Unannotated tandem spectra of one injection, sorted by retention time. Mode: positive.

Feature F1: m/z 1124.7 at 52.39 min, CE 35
mass	Abund [%]
864.5	2
994.7	2
995.7	8
1038.5	3
1065.7	21
1066.6	100
1096.7	4
1105.8	4
1106.7	25

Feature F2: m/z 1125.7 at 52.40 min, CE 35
mass	Abund [%]
995.8	3
996.6	6
1039.6	4
1066.8	18
1067.6	100
1097.6	5
1107.6	28

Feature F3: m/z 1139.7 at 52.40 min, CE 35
mass	Abund [%]
1010.5	4
1053.6	3
1081.6	100
1111.6	3
1121.6	37

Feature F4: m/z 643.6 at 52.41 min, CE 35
mass	Abund [%]
192.8	3
195.3	3
289.2	5
297.8	6
299.3	6
320.9	4
335.5	5
337.3	5
344.2	3
357.5	4
369.4	4
379.5	3
396.7	3
399.4	6
411.4	4
413.2	4
420.1	4
431.2	36
432.3	19
450.3	3
478.2	23
479.4	6
520.0	9
526.5	3
551.6	8
563.5	3
576.0	4
582.0	2
593.6	3
597.5	4
611.1	16
611.8	17
612.6	4
625.3	100
626.2	22
626.9	3

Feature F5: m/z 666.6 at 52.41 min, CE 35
mass	Abund [%]
222.4	13
239.4	34
317.5	18
338.2	26
339.2	13
344.6	31
357.2	21
371.2	21
374.1	16
378.5	23
387.4	38
397.2	29
398.4	56
413.2	56
414.6	18
431.3	16
451.1	11
452.2	16
499.2	52
500.6	39
501.9	58
505.1	20
536.3	56
541.3	29
568.3	15
574.8	13
599.2	14
607.5	36
614.1	41
620.8	20
629.9	18
630.6	47
635.4	49
638.4	45
648.4	52
649.3	100

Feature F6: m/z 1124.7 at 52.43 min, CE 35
mass	Abund [%]
864.6	2
994.7	2
995.6	6
1038.6	4
1065.8	19
1066.6	100
1096.7	4
1106.6	27

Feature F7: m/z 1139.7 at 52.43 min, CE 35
mass	Abund [%]
1010.5	4
1053.5	2
1081.5	100
1111.6	3
1121.6	36

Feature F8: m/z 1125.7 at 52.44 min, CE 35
mass	Abund [%]
995.7	2
996.6	7
1039.6	3
1065.8	3
1066.8	17
1067.6	100
1097.7	4
1107.0	6
1107.7	25

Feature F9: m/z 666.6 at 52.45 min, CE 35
mass	Abund [%]
225.6	26
259.6	22
264.3	54
275.3	80
287.4	20
317.1	54
331.1	24
347.1	14
374.4	74
382.3	15
387.2	17
397.3	13
398.6	41
421.2	20
431.2	19
435.1	27
453.1	42
465.5	19
483.0	32
499.4	94
501.2	72
504.6	19
505.5	43
539.5	46
540.6	23
569.5	34
575.4	25
586.2	24
606.3	56
618.0	14
620.6	13
625.7	13
648.5	69
649.2	100
650.3	14
657.5	56

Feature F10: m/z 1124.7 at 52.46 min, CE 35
mass	Abund [%]
995.7	6
1038.6	4
1066.5	100
1096.6	4
1106.6	23

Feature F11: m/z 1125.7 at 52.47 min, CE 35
mass	Abund [%]
995.8	2
996.7	6
1039.7	3
1066.5	14
1067.6	100
1097.6	4
1107.6	27

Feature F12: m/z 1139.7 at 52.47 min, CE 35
mass	Abund [%]
1010.5	4
1053.5	3
1081.5	100
1111.6	3
1121.5	37

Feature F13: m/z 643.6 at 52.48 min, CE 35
mass	Abund [%]
223.4	5
266.1	3
283.4	2
300.4	2
321.3	4
344.1	3
355.3	3
358.1	2
365.2	5
430.6	7
431.3	11
432.2	13
445.6	4
457.2	3
463.9	3
478.2	23
479.4	4
553.4	4
580.5	5
583.2	6
594.4	2
597.6	15
599.2	8
607.4	8
609.1	3
609.9	3
611.2	8
615.2	6
620.7	2
625.3	100
626.4	8
634.6	4

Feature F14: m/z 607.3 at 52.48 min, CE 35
mass	Abund [%]
363.2	6
395.2	53
396.2	5
473.2	2
519.2	2
547.3	100
548.3	17
575.2	8
579.3	14
580.3	4

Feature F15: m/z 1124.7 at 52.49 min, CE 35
mass	Abund [%]
864.4	2
995.7	8
1038.7	4
1066.0	15
1066.7	100
1067.6	2
1096.7	5
1106.6	28

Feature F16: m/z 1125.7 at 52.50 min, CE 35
mass	Abund [%]
995.6	2
996.6	6
1039.6	4
1066.5	24
1067.6	100
1097.6	3
1106.9	6
1107.6	24

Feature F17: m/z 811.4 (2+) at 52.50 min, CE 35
mass	Abund [%]
308.2	3
456.1	3
538.3	3
666.2	13
667.0	5
680.2	56
680.9	17
722.9	20
727.8	5
728.4	3
736.7	100
737.5	31
780.2	3
788.5	22
793.2	7
793.9	9
994.4	3
995.5	4
1065.5	5
1066.5	7
1164.5	9
1165.5	20
1166.5	8
1221.7	4
1222.6	10
1223.4	3
1359.5	3

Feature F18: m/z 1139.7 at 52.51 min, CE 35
mass	Abund [%]
1010.5	5
1053.4	4
1081.5	100
1111.5	3
1121.5	41

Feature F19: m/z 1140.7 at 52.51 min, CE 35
mass	Abund [%]
1011.5	5
1054.6	3
1082.5	100
1112.7	3
1122.6	41

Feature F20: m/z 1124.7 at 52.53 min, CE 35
mass	Abund [%]
995.6	6
1038.7	3
1066.5	100
1096.6	4
1106.6	24

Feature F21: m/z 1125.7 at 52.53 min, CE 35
mass	Abund [%]
865.5	2
995.8	3
996.6	8
1039.6	5
1066.8	22
1067.7	100
1097.7	5
1106.9	3
1107.6	27

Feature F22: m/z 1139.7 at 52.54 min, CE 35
mass	Abund [%]
1010.6	3
1053.6	2
1081.6	100
1111.6	4
1121.6	40

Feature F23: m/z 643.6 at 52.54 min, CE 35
mass	Abund [%]
197.2	3
260.4	3
263.3	4
266.9	3
307.0	6
335.3	3
345.3	3
347.3	4
355.2	3
356.2	3
367.2	3
387.3	7
395.3	3
401.3	3
403.3	6
415.6	3
430.2	5
431.0	11
450.2	3
478.1	36
479.0	14
514.5	6
520.4	10
544.5	3
551.5	4
567.6	3
580.1	7
598.2	4
599.4	10
611.0	12
613.4	3
615.5	10
616.4	5
625.3	100
626.4	21
639.6	3

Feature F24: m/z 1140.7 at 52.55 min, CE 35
mass	Abund [%]
1011.5	4
1054.7	3
1081.7	15
1082.6	100
1112.6	3
1122.5	47

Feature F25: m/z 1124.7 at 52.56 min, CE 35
mass	Abund [%]
995.5	6
1038.6	4
1066.5	100
1067.6	2
1096.5	3
1106.6	24

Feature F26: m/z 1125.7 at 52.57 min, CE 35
mass	Abund [%]
996.5	7
1039.7	3
1066.0	3
1067.5	100
1097.7	3
1107.6	26

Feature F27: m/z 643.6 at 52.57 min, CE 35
mass	Abund [%]
212.2	2
232.5	2
241.1	4
262.2	2
267.3	2
307.2	3
308.4	3
331.1	3
400.2	4
413.3	2
416.1	4
429.5	2
430.3	3
431.2	5
432.3	9
440.6	4
445.2	3
450.1	2
466.5	2
478.1	8
479.1	3
486.4	3
512.1	4
533.1	5
580.6	7
597.5	5
607.5	3
614.6	3
615.4	2
625.2	100
626.4	8

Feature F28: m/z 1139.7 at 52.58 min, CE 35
mass	Abund [%]
1010.5	4
1053.7	3
1081.5	100
1082.5	2
1111.5	2
1121.6	37

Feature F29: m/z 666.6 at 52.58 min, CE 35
mass	Abund [%]
226.1	6
246.5	11
267.2	12
281.2	8
341.5	13
349.3	11
369.3	30
377.2	22
395.0	11
397.5	38
411.8	12
429.4	7
455.1	18
466.6	12
490.2	14
499.6	26
501.2	100
501.9	69
525.2	16
535.0	11
561.7	22
562.6	38
572.3	37
576.0	15
584.6	13
604.7	52
605.3	10
607.3	20
608.6	11
611.3	6
621.5	13
638.4	11
641.0	14
648.3	27
649.1	10
658.1	39

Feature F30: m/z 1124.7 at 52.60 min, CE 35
mass	Abund [%]
995.6	6
1038.7	2
1066.5	100
1096.6	4
1106.6	21

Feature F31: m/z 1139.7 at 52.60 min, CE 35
mass	Abund [%]
1010.6	4
1053.5	3
1081.6	100
1082.6	2
1111.6	3
1121.6	37

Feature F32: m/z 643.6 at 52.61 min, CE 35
mass	Abund [%]
302.3	3
307.4	3
321.4	3
335.1	3
431.3	15
432.3	3
445.0	3
450.2	3
470.3	3
478.3	24
479.2	5
520.1	21
530.5	3
541.4	2
542.7	2
561.5	3
580.1	3
594.0	3
597.2	7
599.6	8
604.7	10
609.0	2
611.2	2
615.7	2
625.2	100
626.2	14
627.6	2

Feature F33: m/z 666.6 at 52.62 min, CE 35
mass	Abund [%]
196.2	13
220.1	47
242.9	24
297.2	24
305.2	25
316.4	13
331.3	41
344.3	12
345.1	63
374.5	23
377.1	26
398.2	17
414.1	19
416.4	39
422.4	60
430.4	12
499.9	56
501.0	15
501.8	100
504.6	23
508.3	23
539.6	49
554.4	10
581.1	29
593.3	16
595.1	73
600.4	12
634.4	10
638.6	12
648.4	16
650.4	9
657.6	88

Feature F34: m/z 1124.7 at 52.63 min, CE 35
mass	Abund [%]
864.5	2
995.5	8
1038.7	4
1062.6	2
1065.7	22
1066.6	100
1096.6	4
1105.6	3
1106.7	27

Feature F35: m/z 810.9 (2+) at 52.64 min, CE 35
mass	Abund [%]
308.2	2
456.2	3
665.8	9
666.6	8
680.0	52
680.8	4
722.5	16
727.6	5
736.5	100
737.5	5
788.1	21
792.8	4
793.5	8
994.4	5
995.5	2
1065.5	8
1066.5	4
1164.5	18
1165.5	9
1221.5	8
1222.5	4

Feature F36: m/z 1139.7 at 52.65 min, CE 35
mass	Abund [%]
1010.5	4
1053.6	4
1081.5	100
1082.5	3
1111.5	3
1121.6	40

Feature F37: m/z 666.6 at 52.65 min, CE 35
mass	Abund [%]
210.1	26
244.0	21
266.8	6
277.4	33
311.6	35
322.8	10
325.5	29
329.2	10
355.5	18
371.3	13
384.9	12
398.5	19
413.4	32
414.1	28
432.4	13
456.3	6
485.4	12
493.4	8
500.1	62
501.6	74
529.7	60
536.5	12
557.1	10
563.5	9
580.3	37
605.3	57
607.5	31
609.2	19
630.6	35
633.1	17
635.6	6
638.9	32
648.5	49
649.3	100
650.6	10
658.6	35

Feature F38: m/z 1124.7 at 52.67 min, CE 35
mass	Abund [%]
864.5	3
995.6	8
1038.6	7
1066.0	22
1066.6	100
1096.6	4
1106.6	29

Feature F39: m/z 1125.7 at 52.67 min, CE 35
mass	Abund [%]
996.6	6
1039.7	3
1066.7	18
1067.6	100
1097.6	4
1107.6	27

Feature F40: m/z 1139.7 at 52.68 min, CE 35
mass	Abund [%]
1010.5	4
1053.6	3
1081.5	100
1111.5	2
1121.5	41
